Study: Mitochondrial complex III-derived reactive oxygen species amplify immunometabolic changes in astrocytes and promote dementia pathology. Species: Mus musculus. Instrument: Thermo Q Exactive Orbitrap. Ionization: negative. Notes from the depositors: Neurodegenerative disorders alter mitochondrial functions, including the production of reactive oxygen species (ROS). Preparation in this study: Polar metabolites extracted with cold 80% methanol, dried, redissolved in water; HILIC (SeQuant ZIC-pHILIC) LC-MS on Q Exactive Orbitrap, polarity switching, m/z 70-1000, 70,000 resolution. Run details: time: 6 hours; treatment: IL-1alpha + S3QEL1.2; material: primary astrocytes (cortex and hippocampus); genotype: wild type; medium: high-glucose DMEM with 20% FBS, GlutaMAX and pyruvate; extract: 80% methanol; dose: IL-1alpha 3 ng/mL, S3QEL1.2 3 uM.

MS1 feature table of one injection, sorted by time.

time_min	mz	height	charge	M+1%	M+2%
10.39	217.018	3.6e5	-	-	-
10.39	165.019	3.4e5	-	-	-
10.39	347.075	2.8e5	-	-	-
10.39	217.021	2.4e5	-	-	-
10.39	115.004	2.1e5	-	-	-
10.39	135.895	2.0e5	-	-	-
10.39	316.080	1.9e5	-	-	-
10.39	190.039	1.8e5	-	-	-
10.39	140.035	1.4e5	-	-	-
10.39	288.067	1.3e5	-	-	-
10.39	236.077	1.2e5	-	-	-
10.39	217.083	1.2e5	-	-	-
10.39	190.072	1.0e5	-	-	-
10.39	349.072	1.0e5	-	-	-
10.39	217.015	1.0e5	-	-	-
10.39	379.101	9.9e4	-	-	-
10.39	360.010	8.4e4	-	-	-
10.39	251.025	7.6e4	-	-	-
10.39	749.079	7.5e4	-	-	-
10.39	232.979	3.1e4	-	-	-
10.43	318.009	2.1e5	-	-	-
10.43	217.930	1.4e5	-	-	-
10.43	227.103	1.1e5	-	-	-
10.43	106.981	7.6e4	-	-	-
10.43	380.905	7.6e4	-	-	-
10.43	81.953	3.1e4	-	-	-
10.45	152.936	3.5e5	-	-	-
10.45	197.973	3.3e5	-	-	-
10.45	364.118	2.9e5	-	-	-
10.45	250.025	2.6e5	-	-	-
10.45	159.984	2.4e5	-	-	-
10.45	188.104	1.9e5	-	-	-
10.45	125.946	1.9e5	-	-	-
10.45	329.482	1.7e5	-	-	-
10.45	356.982	1.6e5	-	-	-
10.45	218.940	1.6e5	-	-	-
10.45	248.979	1.5e5	-	-	-
10.45	346.890	1.4e5	-	-	-
10.45	106.923	1.4e5	-	-	-
10.45	134.865	1.3e5	-	-	-
10.45	219.927	1.2e5	-	-	-
10.45	241.029	1.2e5	-	-	-
10.45	354.985	1.1e5	-	-	-
10.45	301.982	1.0e5	-	-	-
10.45	462.988	9.6e4	-	-	-
10.47	293.010	3.4e5	-	-	-
10.47	199.019	2.8e5	-	-	-
10.47	378.099	2.8e5	-	-	-
10.47	242.978	2.1e5	-	-	-
10.47	170.045	2.0e5	-	-	-
10.47	108.920	1.5e5	-	-	-
10.47	128.048	1.5e5	-	-	-
10.47	251.096	1.1e5	-	-	-
10.47	282.033	1.1e5	-	-	-
10.47	173.968	9.6e4	-	-	-
10.47	260.918	7.3e4	-	-	-
10.47	199.970	7.2e4	-	-	-
10.49	382.074	2.0e5	-	-	-
10.49	239.985	1.4e5	-	-	-
10.49	125.001	1.4e5	-	-	-
10.49	173.082	1.3e5	-	-	-
10.49	250.976	1.1e5	-	-	-
10.49	289.116	7.1e4	-	-	-
10.49	188.093	5.5e4	-	-	-
10.51	98.949	3.2e5	-	-	-
10.51	174.964	3.1e5	-	-	-
10.51	182.035	1.4e5	-	-	-
10.51	356.915	9.6e4	-	-	-
10.53	112.986	3.7e5	-	-	-
10.53	412.072	2.5e5	-	-	-
10.53	123.970	2.3e5	-	-	-
10.53	80.975	1.9e5	-	-	-
10.53	97.041	1.9e5	-	-	-
10.53	236.928	1.6e5	-	-	-
10.53	112.015	1.5e5	-	-	-
10.53	127.056	1.4e5	-	-	-
10.53	291.131	1.4e5	-	-	-
10.53	233.934	1.3e5	-	-	-
10.53	176.961	1.2e5	-	-	-
10.53	142.038	1.2e5	-	-	-
10.53	127.047	1.2e5	-	-	-
10.53	328.483	1.1e5	-	-	-
10.53	381.000	1.0e5	-	-	-
10.53	355.984	8.8e4	-	-	-
10.55	98.025	3.2e5	-	-	-
10.55	251.945	3.1e5	-	-	-
10.55	168.043	3.0e5	-	-	-
10.55	231.098	3.0e5	-	-	-
10.55	203.020	3.0e5	-	-	-
10.55	331.071	2.6e5	-	-	-
10.55	166.975	2.5e5	-	-	-
10.55	277.050	2.4e5	-	-	-
10.55	232.924	1.8e5	-	-	-
10.55	211.931	1.5e5	-	-	-
10.55	84.045	1.3e5	-	-	-
10.55	200.951	1.1e5	-	-	-
10.55	128.030	1.0e5	-	-	-
10.55	183.006	9.2e4	-	-	-
10.55	250.945	7.4e4	-	-	-
10.55	156.931	7.2e4	-	-	-
10.57	161.842	2.6e5	-	-	-
10.57	162.839	1.5e5	-	-	-
10.57	292.058	1.3e5	-	-	-
10.57	153.937	9.8e4	-	-	-
10.57	170.833	8.4e4	-	-	-
10.57	110.985	3.9e4	-	-	-
10.59	838.004	5.4e4	-	-	-
10.59	198.025	4.9e4	-	-	-
10.59	139.999	4.2e4	-	-	-
10.61	220.938	7.1e4	-	-	-
10.61	278.928	4.6e4	-	-	-
10.61	416.178	4.5e4	-	-	-
10.61	239.924	3.5e4	-	-	-
10.67	226.986	3.2e5	-	-	-
10.67	224.988	2.9e5	-	-	-
10.67	133.887	2.4e5	-	-	-
10.67	164.012	2.4e5	-	-	-
10.67	225.915	1.8e5	-	-	-
10.67	227.913	1.4e5	-	-	-
10.67	125.001	9.1e4	-	-	-
10.67	434.892	6.4e4	-	-	-
10.67	82.972	5.4e4	-	-	-
10.67	166.009	5.3e4	-	-	-
10.67	205.931	4.8e4	-	-	-
10.67	837.338	4.3e4	-	-	-
10.67	118.023	4.2e4	-	-	-
10.67	144.870	4.2e4	-	-	-
10.67	409.985	4.0e4	-	-	-
10.69	217.048	3.2e5	-	-	-
10.69	316.114	2.8e5	1	15	-
10.69	258.982	2.6e5	-	-	-
10.69	260.980	2.6e5	-	-	-
10.69	216.099	1.7e5	-	-	-
10.69	346.878	1.6e5	-	-	-
10.69	287.911	1.2e5	-	-	-
10.69	219.034	1.2e5	-	-	-
10.69	275.935	1.1e5	-	-	-
10.69	219.045	1.1e5	-	-	-
10.69	268.901	9.9e4	-	-	-
10.69	361.007	9.6e4	-	-	-
10.69	318.010	9.2e4	-	-	-
10.69	320.007	7.0e4	-	-	-
10.69	302.928	5.5e4	-	-	-
10.69	233.988	5.2e4	-	-	-
10.69	232.979	5.2e4	-	-	-
10.69	327.485	5.1e4	-	-	-
10.69	127.999	4.8e4	-	-	-
10.69	146.866	4.7e4	-	-	-
10.69	203.933	4.3e4	-	-	-
10.69	695.329	4.2e4	-	-	-
10.73	136.877	3.7e5	-	-	-
10.73	140.873	1.3e5	-	-	-
10.73	278.937	6.6e4	-	-	-
10.73	277.931	6.5e4	-	-	-
10.73	328.924	5.7e4	-	-	-
10.73	128.039	4.9e4	-	-	-
10.73	355.918	4.5e4	-	-	-
10.73	176.896	4.1e4	-	-	-
10.73	177.982	3.0e4	-	-	-
10.75	276.931	3.7e5	-	-	-
10.75	113.036	3.5e5	-	-	-
10.75	264.109	3.3e5	-	-	-
10.75	234.931	3.3e5	-	-	-
10.75	114.020	3.0e5	-	-	-
10.75	346.891	2.3e5	1	18	30
10.75	662.101	2.2e5	1	34	-
10.75	311.912	2.2e5	-	-	-
10.75	253.941	2.1e5	-	-	-
10.75	286.880	1.9e5	-	-	-
10.75	720.060	1.6e5	-	-	-
10.75	155.911	1.5e5	-	-	-
10.75	288.877	1.3e5	-	-	-
10.75	257.925	1.3e5	-	-	-
10.75	300.085	1.2e5	-	-	-
10.75	166.029	1.0e5	-	-	-
10.75	157.908	1.0e5	-	-	-
10.75	233.934	9.7e4	-	-	-
10.75	756.023	8.3e4	-	-	-
10.75	150.034	8.2e4	-	-	-
10.75	315.905	7.4e4	-	-	-
10.75	356.915	7.2e4	-	-	-
10.75	235.931	6.9e4	-	-	-
10.75	255.938	6.9e4	-	-	-
10.75	758.021	6.4e4	-	-	-
10.75	633.976	6.2e4	-	-	-
10.75	406.902	5.8e4	-	-	-
10.75	356.132	4.8e4	-	-	-
10.75	157.025	4.4e4	-	-	-
10.75	216.965	4.1e4	-	-	-
10.75	836.006	2.9e4	-	-	-
10.77	96.922	3.3e5	-	-	-
10.77	154.915	1.1e5	-	-	-
10.77	206.049	8.5e4	-	-	-
10.77	173.957	7.2e4	-	-	-
10.77	248.054	5.8e4	-	-	-
10.77	165.837	5.8e4	-	-	-
10.77	202.120	4.5e4	-	-	-
10.77	175.964	3.6e4	-	-	-
10.77	119.025	3.0e4	-	-	-
10.79	110.899	1.0e5	-	-	-
10.81	213.017	1.5e5	-	-	-
10.83	132.868	2.2e5	-	-	-
10.83	168.832	1.8e5	-	-	-
10.83	216.045	1.2e5	-	-	-
10.85	307.971	3.1e5	-	-	-
10.85	186.052	3.0e5	-	-	-
10.85	309.119	2.4e5	-	-	-
10.85	309.968	2.4e5	-	-	-
10.85	387.041	2.3e5	-	-	-
10.85	348.087	2.2e5	-	-	-
10.85	143.046	2.1e5	-	-	-
10.85	246.057	2.0e5	-	-	-
10.85	152.023	1.9e5	-	-	-
10.85	336.898	1.7e5	-	-	-
10.85	180.088	1.6e5	-	-	-
10.85	318.022	1.5e5	-	-	-
10.85	211.001	1.3e5	-	-	-
10.85	110.001	1.2e5	-	-	-
10.85	411.088	1.2e5	-	-	-
10.85	167.947	1.1e5	-	-	-
10.85	298.028	1.1e5	-	-	-
10.85	269.014	1.1e5	-	-	-
10.85	140.913	1.0e5	-	-	-
10.85	263.124	9.8e4	-	-	-
10.85	155.059	9.7e4	-	-	-
10.85	169.944	9.1e4	-	-	-
10.85	96.973	9.1e4	-	-	-
10.85	176.944	8.9e4	-	-	-
10.85	142.910	8.6e4	-	-	-
10.85	284.061	8.4e4	-	-	-
10.85	395.999	7.9e4	-	-	-
10.85	137.940	6.6e4	-	-	-
10.85	208.944	5.9e4	-	-	-
10.85	421.035	5.8e4	-	-	-
10.85	209.007	5.8e4	-	-	-
10.85	207.009	5.6e4	-	-	-
10.86	132.030	3.3e5	-	-	-
10.86	184.985	3.0e5	-	-	-
10.86	197.808	1.9e5	-	-	-
10.86	173.104	1.6e5	-	-	-
10.86	162.839	1.4e5	-	-	-
10.86	258.982	1.4e5	-	-	-
10.86	252.892	1.1e5	-	-	-
10.86	252.924	1.1e5	-	-	-
10.86	175.946	1.0e5	-	-	-
10.86	96.973	9.5e4	-	-	-
10.86	215.044	9.3e4	-	-	-
10.86	234.914	7.0e4	-	-	-
10.88	389.038	1.7e5	-	-	-
10.88	285.986	1.5e5	-	-	-
10.88	286.070	9.1e4	-	-	-
10.88	440.155	8.6e4	-	-	-
10.88	154.947	7.6e4	-	-	-
10.88	361.045	6.1e4	-	-	-
10.88	174.041	4.2e4	-	-	-
10.90	212.928	3.5e5	-	-	-
10.90	429.104	3.2e5	-	-	-
10.90	288.909	2.7e5	-	-	-
10.90	321.130	2.5e5	-	-	-
10.90	102.020	2.5e5	-	-	-
10.90	391.076	1.8e5	-	-	-
10.90	154.869	1.6e5	-	-	-
10.90	416.178	1.6e5	-	-	-
10.90	171.066	1.6e5	-	-	-
10.90	174.953	1.2e5	-	-	-
10.90	231.027	1.0e5	-	-	-
10.90	252.884	8.9e4	-	-	-
10.90	509.044	8.2e4	-	-	-
10.90	254.882	8.1e4	-	-	-
10.90	173.082	7.7e4	-	-	-
10.90	127.076	7.1e4	-	-	-
10.90	157.036	5.9e4	-	-	-
10.90	423.031	5.2e4	-	-	-
10.90	162.023	5.0e4	-	-	-
10.92	148.061	3.7e5	-	-	-
10.92	100.946	3.4e5	-	-	-
10.92	170.833	3.3e5	-	-	-
10.92	152.872	2.9e5	-	-	-
10.92	451.086	2.8e5	-	-	-
10.92	199.955	2.5e5	-	-	-
10.92	329.966	2.3e5	-	-	-
10.92	250.093	2.2e5	-	-	-
10.92	293.099	2.0e5	-	-	-
10.92	135.895	1.9e5	-	-	-
10.92	300.039	1.9e5	-	-	-
10.92	150.023	1.9e5	-	-	-
10.92	331.963	1.8e5	-	-	-
10.92	245.052	1.8e5	-	-	-
10.92	182.013	1.7e5	-	-	-
10.92	137.987	1.7e5	-	-	-
10.92	150.886	1.6e5	-	-	-
10.92	152.884	1.6e5	-	-	-
10.92	116.972	1.5e5	-	-	-
10.92	194.906	1.5e5	-	-	-
10.92	379.100	1.3e5	-	-	-
10.92	188.093	1.3e5	-	-	-
10.92	108.902	1.3e5	-	-	-
10.92	522.170	1.2e5	-	-	-
10.92	218.049	1.1e5	-	-	-
10.92	339.086	1.1e5	-	-	-
10.92	203.020	9.9e4	-	-	-
10.92	273.101	9.2e4	-	-	-
10.92	208.009	9.0e4	-	-	-
10.92	329.075	8.9e4	-	-	-
10.92	256.919	8.9e4	-	-	-
10.92	170.997	8.8e4	-	-	-
10.92	287.981	7.8e4	-	-	-
10.92	389.921	7.6e4	-	-	-
10.92	174.829	7.1e4	-	-	-
10.92	192.033	6.3e4	-	-	-
10.92	123.902	5.9e4	-	-	-
10.92	154.881	5.8e4	-	-	-
10.92	201.952	5.7e4	-	-	-
10.92	215.046	5.3e4	-	-	-
10.92	153.019	4.7e4	-	-	-
10.92	259.958	4.4e4	-	-	-
10.94	376.101	3.7e5	1	14	-
10.94	360.087	2.9e5	-	-	-
10.94	237.124	2.6e5	-	-	-
10.94	163.991	2.0e5	-	-	-
10.94	168.836	1.8e5	-	-	-
10.94	162.077	1.3e5	-	-	-
10.94	164.002	1.2e5	-	-	-
10.94	556.164	1.0e5	-	-	-
10.94	156.066	9.6e4	-	-	-
10.94	299.037	8.0e4	-	-	-
10.94	139.017	6.9e4	-	-	-
10.94	387.924	6.2e4	-	-	-
10.94	324.982	5.1e4	-	-	-
10.94	303.997	5.0e4	-	-	-
10.94	124.052	4.8e4	-	-	-
10.96	216.067	3.7e5	-	-	-
10.96	346.056	1.6e5	-	-	-
10.96	114.056	1.3e5	-	-	-
10.96	334.055	1.2e5	-	-	-
10.96	267.024	1.2e5	-	-	-
10.96	104.008	9.8e4	-	-	-
10.96	269.021	6.9e4	-	-	-
10.96	137.892	6.4e4	-	-	-
10.96	172.098	5.1e4	-	-	-
10.98	132.954	3.7e5	-	-	-
10.98	170.024	2.1e5	-	-	-
10.98	202.012	1.2e5	-	-	-
10.98	389.144	7.3e4	-	-	-
10.98	334.007	6.3e4	-	-	-
10.98	151.026	5.3e4	-	-	-
11.00	332.059	3.0e5	-	-	-
11.00	284.098	2.4e5	-	-	-
11.00	274.051	1.5e5	-	-	-
11.00	175.086	7.4e4	-	-	-
11.00	203.092	6.7e4	-	-	-
11.00	302.064	4.1e4	-	-	-
11.00	142.014	3.9e4	-	-	-
11.00	169.025	3.9e4	-	-	-
11.00	335.949	3.3e4	-	-	-
11.02	303.083	3.4e5	-	-	-
11.02	176.981	2.5e5	1	14	46
11.02	397.114	1.7e5	-	-	-
11.02	126.031	1.5e5	-	-	-
11.02	172.830	1.5e5	-	-	-
11.02	278.000	1.4e5	-	-	-
11.02	204.033	9.3e4	-	-	-
11.02	189.077	8.3e4	-	-	-
11.02	292.084	8.1e4	-	-	-
11.02	135.971	7.1e4	-	-	-
11.02	157.062	6.8e4	-	-	-
11.02	169.834	5.9e4	-	-	-
11.02	239.140	5.6e4	-	-	-
11.02	192.088	5.4e4	-	-	-
11.02	381.023	3.6e4	-	-	-
11.02	268.049	3.4e4	-	-	-
11.04	135.045	3.1e5	-	-	-
11.04	154.928	1.9e5	-	-	-
11.04	299.099	1.6e5	-	-	-
11.04	356.104	9.5e4	-	-	-
11.04	195.811	9.1e4	-	-	-
11.04	127.004	8.3e4	-	-	-
11.04	275.994	7.4e4	-	-	-
11.04	239.115	7.3e4	-	-	-
11.04	316.012	6.9e4	-	-	-
11.04	118.969	5.9e4	-	-	-
11.04	196.061	5.8e4	-	-	-
11.04	171.077	5.7e4	-	-	-
11.04	153.869	4.5e4	-	-	-
11.04	222.070	4.5e4	-	-	-
11.04	222.098	4.1e4	-	-	-
11.04	155.865	3.6e4	-	-	-
11.04	150.019	3.3e4	-	-	-
11.04	201.077	3.3e4	-	-	-
11.06	459.060	1.9e5	-	-	-
11.06	461.057	1.3e5	-	-	-
11.06	437.078	1.2e5	-	-	-
11.06	642.125	8.1e4	-	-	-
11.06	213.099	6.7e4	-	-	-
11.06	439.074	6.7e4	-	-	-
11.06	277.991	6.3e4	-	-	-
11.06	205.072	4.8e4	-	-	-
11.06	517.018	4.7e4	-	-	-
11.06	254.012	3.9e4	-	-	-
11.08	620.144	9.3e4	-	-	-
